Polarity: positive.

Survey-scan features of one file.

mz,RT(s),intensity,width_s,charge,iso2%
101.510,857,1.6e1,14,-,-
117.965,857,6.1e0,3,-,-
101.070,858,2.7e1,17,-,-
511.236,858,6.1e0,5,-,-
243.889,859,4.3e1,2,-,-
144.986,859,1.8e1,7,-,-
137.967,859,1.0e1,9,-,-
167.985,859,8.1e0,3,-,-
467.279,860,3.1e1,3,-,-
101.074,860,2.6e1,15,-,-
101.012,860,1.4e1,4,-,-
245.880,860,2.5e1,3,-,-
967.536,860,9.1e0,5,-,-
541.193,861,4.6e1,10,-,-
542.204,861,1.9e1,6,-,-
290.616,861,2.1e1,3,-,-
291.615,861,1.9e1,5,-,-
399.302,861,9.1e0,6,-,-
478.450,861,7.1e0,5,-,-
138.975,862,1.1e1,4,-,-
599.402,862,7.1e0,4,-,-
685.117,862,7.1e0,5,-,-
102.096,862,6.1e0,6,-,-
115.967,863,2.5e1,8,-,-
100.012,863,2.3e1,11,-,-
286.914,863,1.0e1,3,-,-
186.980,864,3.8e1,13,-,-
142.990,864,1.8e1,5,-,-
685.134,864,1.3e1,7,-,-
606.587,864,1.2e1,3,-,-
408.362,864,9.1e0,7,-,-
689.098,864,6.1e0,6,-,-
110.971,864,4.9e0,5,-,-
243.886,865,4.5e1,4,-,-
182.969,865,3.7e1,3,-,-
302.982,865,2.6e1,7,-,-
292.613,865,6.2e0,5,-,-
656.642,865,5.1e0,5,-,-
487.361,865,1.6e1,6,-,-
112.092,865,4.4e0,5,-,-
